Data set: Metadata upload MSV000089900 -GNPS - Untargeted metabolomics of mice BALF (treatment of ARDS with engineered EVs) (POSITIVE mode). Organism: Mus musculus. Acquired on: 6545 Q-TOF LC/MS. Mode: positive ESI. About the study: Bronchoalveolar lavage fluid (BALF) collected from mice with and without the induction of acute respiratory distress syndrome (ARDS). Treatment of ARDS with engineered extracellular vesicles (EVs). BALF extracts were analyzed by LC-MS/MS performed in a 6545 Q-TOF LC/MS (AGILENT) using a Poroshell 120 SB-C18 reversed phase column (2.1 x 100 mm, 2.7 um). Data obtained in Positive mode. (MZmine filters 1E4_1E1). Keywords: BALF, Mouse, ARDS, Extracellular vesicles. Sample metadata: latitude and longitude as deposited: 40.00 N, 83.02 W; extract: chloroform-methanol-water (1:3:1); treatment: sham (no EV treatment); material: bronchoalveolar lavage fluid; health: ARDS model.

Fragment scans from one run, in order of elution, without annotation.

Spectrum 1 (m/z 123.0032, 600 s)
90.9033 (I=7)
90.9781 (I=16)
94.9626 (I=7)
95.0100 (I=8)
107.9816 (I=15)
108.0220 (I=1)
113.9702 (I=9)
123.0030 (I=100)

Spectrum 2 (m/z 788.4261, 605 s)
557.3264 (I=4)
642.3843 (I=1)
678.1462 (I=2)
693.7119 (I=1)
730.9248 (I=5)
739.1190 (I=5)
747.5043 (I=1)
774.4636 (I=5)
780.1353 (I=4)
781.6086 (I=5)
782.4628 (I=5)
782.5893 (I=1)
782.8120 (I=5)
784.2465 (I=5)
784.4417 (I=4)
784.5189 (I=5)
784.9229 (I=3)
785.1181 (I=5)
786.0423 (I=5)
786.2969 (I=5)
786.3683 (I=1)
786.9053 (I=5)
788.4273 (I=100)

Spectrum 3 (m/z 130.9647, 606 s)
84.9599 (I=100)
130.9633 (I=44)

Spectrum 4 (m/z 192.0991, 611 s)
84.9595 (I=19)
101.0056 (I=100)
128.1586 (I=9)
131.9940 (I=67)
146.0800 (I=18)
146.9182 (I=20)
148.0945 (I=69)
159.9568 (I=54)
174.0980 (I=40)

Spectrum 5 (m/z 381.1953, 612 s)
89.0599 (I=3)
103.0731 (I=2)
133.0838 (I=4)
332.1925 (I=3)
349.8558 (I=2)
349.9597 (I=1)
361.0723 (I=2)
364.3948 (I=1)
364.8570 (I=3)
365.1979 (I=1)
372.7024 (I=1)
373.2098 (I=4)
381.1943 (I=100)

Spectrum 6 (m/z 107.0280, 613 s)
56.9643 (I=7)
56.9768 (I=1)
59.0055 (I=5)
74.9296 (I=2)
77.0158 (I=29)
89.0169 (I=5)
91.0528 (I=2)
92.9562 (I=16)
97.9549 (I=19)
107.0281 (I=100)

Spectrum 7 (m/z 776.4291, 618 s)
58.0834 (I=3)
183.0983 (I=3)
383.2469 (I=3)
551.3367 (I=6)
683.3801 (I=6)
695.5805 (I=3)
740.3893 (I=6)
744.3970 (I=3)
748.8524 (I=4)
758.6184 (I=6)
759.8121 (I=6)
763.2463 (I=5)
767.5895 (I=6)
767.9955 (I=4)
771.5705 (I=7)
771.8444 (I=6)
772.4212 (I=6)
773.1077 (I=6)
773.7269 (I=5)
773.9692 (I=6)
774.0755 (I=7)
774.3578 (I=6)
774.4043 (I=10)
774.5534 (I=7)
774.9136 (I=3)
776.4298 (I=100)

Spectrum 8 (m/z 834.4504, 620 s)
459.7816 (I=2)
678.8585 (I=2)
696.8333 (I=6)
737.2408 (I=5)
795.6824 (I=3)
797.2117 (I=6)
810.2277 (I=6)
810.6254 (I=2)
814.8358 (I=6)
818.5543 (I=4)
824.4470 (I=6)
825.0553 (I=6)
826.1883 (I=1)
828.0948 (I=4)
829.2852 (I=3)
830.6187 (I=3)
830.9929 (I=4)
831.3337 (I=2)
831.8455 (I=6)
831.9070 (I=6)
832.8070 (I=6)
834.4514 (I=100)

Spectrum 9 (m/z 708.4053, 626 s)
587.2598 (I=9)
646.8286 (I=9)
666.5950 (I=9)
671.3989 (I=9)
677.0131 (I=9)
687.9278 (I=9)
697.7546 (I=9)
700.0378 (I=10)
700.6664 (I=10)
701.7219 (I=9)
702.4963 (I=9)
703.1310 (I=9)
703.4863 (I=9)
703.7968 (I=9)
704.7413 (I=10)
704.9504 (I=11)
705.2829 (I=17)
705.6983 (I=9)
705.9746 (I=10)
706.3173 (I=9)
706.3817 (I=10)
706.5208 (I=19)
706.6030 (I=13)
706.6956 (I=11)
706.7567 (I=12)
706.7897 (I=13)
708.4091 (I=100)

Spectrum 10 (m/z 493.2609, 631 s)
185.1298 (I=2)
263.1447 (I=2)
282.1020 (I=2)
318.1686 (I=1)
349.2291 (I=2)
417.2115 (I=2)
436.2105 (I=11)
461.2362 (I=33)
493.2594 (I=100)

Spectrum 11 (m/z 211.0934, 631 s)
70.9810 (I=57)
92.0462 (I=16)
117.0074 (I=16)
137.0476 (I=13)
163.0370 (I=76)
193.0709 (I=100)
209.0486 (I=19)

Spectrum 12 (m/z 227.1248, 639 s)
56.9630 (I=37)
110.0587 (I=12)
150.1281 (I=7)
153.0221 (I=100)
163.0011 (I=17)
163.0624 (I=9)
165.0198 (I=23)
165.0434 (I=39)
165.0752 (I=17)
173.0265 (I=8)
191.0348 (I=26)
195.0944 (I=38)
209.0508 (I=40)
209.1154 (I=21)
227.1246 (I=8)

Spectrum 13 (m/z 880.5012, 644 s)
219.1379 (I=6)
359.2113 (I=3)
483.5604 (I=6)
695.4212 (I=4)
738.0115 (I=8)
751.1820 (I=3)
772.8165 (I=8)
827.5692 (I=8)
831.5999 (I=6)
857.2149 (I=9)
857.4230 (I=9)
876.2728 (I=9)
877.4725 (I=5)
877.5870 (I=5)
877.8760 (I=9)
878.1591 (I=9)
878.4474 (I=9)
878.5384 (I=3)
878.7007 (I=10)
878.7969 (I=9)
878.8642 (I=11)
880.4997 (I=100)

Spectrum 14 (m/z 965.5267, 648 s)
317.1703 (I=1)
657.3411 (I=3)
829.0173 (I=3)
862.5518 (I=1)
875.6953 (I=3)
904.3813 (I=2)
946.2527 (I=3)
946.3890 (I=1)
957.1978 (I=1)
957.3909 (I=2)
961.8620 (I=3)
961.9219 (I=1)
962.0504 (I=2)
962.7199 (I=1)
963.1707 (I=1)
963.4209 (I=1)
963.5986 (I=3)
965.5263 (I=100)

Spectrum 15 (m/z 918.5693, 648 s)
93.0670 (I=1)
706.2358 (I=1)
824.8307 (I=3)
850.6825 (I=3)
859.6268 (I=3)
861.2897 (I=3)
862.2251 (I=1)
882.8741 (I=1)
900.0110 (I=1)
901.5488 (I=1)
904.1132 (I=3)
911.1373 (I=2)
911.7849 (I=3)
914.0182 (I=2)
914.5215 (I=1)
914.6012 (I=4)
915.7106 (I=3)
915.8931 (I=5)
916.8214 (I=3)
916.8718 (I=2)
917.0109 (I=4)
918.5690 (I=100)

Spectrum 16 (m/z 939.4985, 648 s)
57.0314 (I=2)
98.0633 (I=2)
453.2609 (I=1)
778.2104 (I=4)
811.9554 (I=3)
813.1063 (I=4)
819.4877 (I=3)
849.2779 (I=4)
851.4644 (I=4)
864.7485 (I=1)
870.0448 (I=4)
873.9566 (I=4)
888.9508 (I=4)
897.5820 (I=4)
904.7571 (I=3)
914.7302 (I=4)
935.7878 (I=4)
936.9451 (I=4)
937.2865 (I=4)
937.6097 (I=4)
937.7839 (I=5)
939.4952 (I=100)

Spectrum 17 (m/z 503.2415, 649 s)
89.0598 (I=11)
183.0984 (I=5)
233.0703 (I=17)
277.0958 (I=8)
303.1112 (I=5)
305.1065 (I=4)
414.1962 (I=6)
458.2252 (I=22)
458.7233 (I=11)
480.2388 (I=100)
480.7392 (I=50)
481.2459 (I=6)

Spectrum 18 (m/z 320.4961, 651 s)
188.1018 (I=99)
205.1197 (I=85)
232.1263 (I=30)
258.2654 (I=17)
313.8542 (I=100)

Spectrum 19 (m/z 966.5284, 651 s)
511.2914 (I=2)
820.7140 (I=5)
834.2800 (I=5)
892.8284 (I=5)
911.8950 (I=5)
924.5349 (I=2)
948.5195 (I=2)
956.6229 (I=4)
957.8293 (I=5)
958.7632 (I=5)
959.5802 (I=2)
960.5992 (I=4)
960.8897 (I=2)
961.7866 (I=2)
962.8959 (I=5)
963.1760 (I=4)
964.4294 (I=5)
964.5321 (I=15)
964.5913 (I=12)
964.8293 (I=10)
964.8943 (I=7)
966.5290 (I=100)

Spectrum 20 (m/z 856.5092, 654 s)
729.5684 (I=4)
745.8488 (I=4)
767.9950 (I=4)
779.6157 (I=4)
786.2325 (I=4)
800.8235 (I=4)
817.6668 (I=4)
827.3934 (I=4)
827.6945 (I=4)
831.3453 (I=4)
841.9281 (I=4)
848.0895 (I=4)
850.3115 (I=3)
850.8636 (I=4)
850.9843 (I=4)
852.5822 (I=4)
852.6351 (I=3)
853.3580 (I=4)
853.6894 (I=4)
854.1686 (I=8)
854.2313 (I=4)
854.4738 (I=6)
854.5395 (I=6)
854.9824 (I=4)
856.5053 (I=100)

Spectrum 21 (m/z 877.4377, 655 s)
763.6531 (I=2)
786.2991 (I=3)
787.3917 (I=5)
808.3812 (I=5)
854.5919 (I=5)
855.4971 (I=6)
867.1680 (I=3)
869.8993 (I=3)
870.1421 (I=5)
871.6005 (I=5)
871.7653 (I=5)
871.9423 (I=5)
872.1602 (I=6)
872.6454 (I=4)
872.7478 (I=5)
873.6297 (I=3)
874.0921 (I=8)
874.3393 (I=5)
874.4185 (I=11)
874.5282 (I=5)
874.7816 (I=2)
874.9192 (I=2)
875.1346 (I=8)
875.3039 (I=6)
875.3944 (I=6)
875.4900 (I=3)
875.6098 (I=8)
875.7356 (I=6)
877.4335 (I=100)

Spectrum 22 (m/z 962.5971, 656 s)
178.1116 (I=3)
179.1187 (I=1)
837.3800 (I=2)
880.1971 (I=3)
902.0550 (I=3)
923.3655 (I=2)
945.5692 (I=1)
947.8101 (I=1)
958.2357 (I=1)
959.0789 (I=1)
960.3054 (I=3)
960.3902 (I=4)
961.0378 (I=3)
962.5941 (I=100)

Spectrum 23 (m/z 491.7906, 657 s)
89.0578 (I=1)
131.0700 (I=1)
133.0843 (I=1)
188.1016 (I=1)
276.1465 (I=1)
445.2538 (I=1)
458.9290 (I=1)
474.2909 (I=1)
475.4179 (I=1)
483.2783 (I=4)
483.7850 (I=1)
491.7909 (I=100)

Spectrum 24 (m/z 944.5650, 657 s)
309.1891 (I=1)
489.9630 (I=2)
586.4193 (I=1)
588.1248 (I=3)
665.1147 (I=2)
687.8131 (I=3)
813.9110 (I=4)
834.8644 (I=4)
856.5001 (I=1)
865.5104 (I=3)
878.2141 (I=2)
884.4385 (I=4)
895.0178 (I=4)
916.1353 (I=3)
921.1927 (I=3)
937.6481 (I=4)
938.8151 (I=3)
938.9418 (I=4)
940.3568 (I=3)
942.1832 (I=7)
942.4761 (I=2)
942.6160 (I=4)
942.9237 (I=2)
943.0516 (I=7)
944.5671 (I=100)

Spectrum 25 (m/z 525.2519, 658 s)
87.0450 (I=1)
480.2375 (I=2)
482.7733 (I=2)
502.2519 (I=25)
502.7471 (I=7)
513.8810 (I=2)
518.4446 (I=1)
525.2544 (I=100)

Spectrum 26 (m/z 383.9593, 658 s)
99.0798 (I=1)
211.1524 (I=1)
213.1751 (I=2)
331.7442 (I=1)
374.2242 (I=1)
375.1014 (I=2)
378.2878 (I=2)
383.9576 (I=100)

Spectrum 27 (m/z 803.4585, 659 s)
664.1544 (I=4)
693.7719 (I=2)
694.3525 (I=3)
749.2303 (I=2)
751.3080 (I=4)
766.0248 (I=3)
766.7120 (I=4)
767.4927 (I=4)
777.8539 (I=3)
790.3498 (I=4)
791.6935 (I=4)
797.0432 (I=4)
797.1035 (I=5)
797.8179 (I=4)
797.8995 (I=1)
800.2532 (I=4)
800.9879 (I=4)
801.3580 (I=4)
801.4831 (I=10)
801.5615 (I=6)
801.6613 (I=1)
803.4578 (I=100)

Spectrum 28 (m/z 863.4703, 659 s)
698.1229 (I=5)
727.7095 (I=6)
771.7702 (I=6)
783.7502 (I=4)
799.8448 (I=6)
803.7921 (I=6)
826.2571 (I=6)
828.3883 (I=5)
840.6449 (I=6)
848.0468 (I=6)
849.7167 (I=6)
857.4452 (I=6)
858.6895 (I=6)
859.3809 (I=6)
859.8828 (I=9)
859.9615 (I=8)
860.0809 (I=9)
861.0117 (I=8)
861.1494 (I=4)
861.2078 (I=4)
861.4004 (I=7)
861.7261 (I=10)
861.8676 (I=6)
861.9574 (I=4)
863.4675 (I=100)

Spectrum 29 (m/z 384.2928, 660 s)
320.1911 (I=1)
340.2507 (I=1)
345.1981 (I=1)
377.9539 (I=4)
378.2842 (I=1)
379.2262 (I=1)
384.2920 (I=100)

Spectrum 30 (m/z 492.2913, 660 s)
73.0599 (I=1)
89.0589 (I=3)
133.0836 (I=1)
232.1300 (I=3)
254.1420 (I=2)
320.1784 (I=1)
347.1650 (I=2)
393.2098 (I=1)
394.7161 (I=1)
483.2729 (I=4)
483.3358 (I=1)
483.7903 (I=3)
492.2914 (I=100)
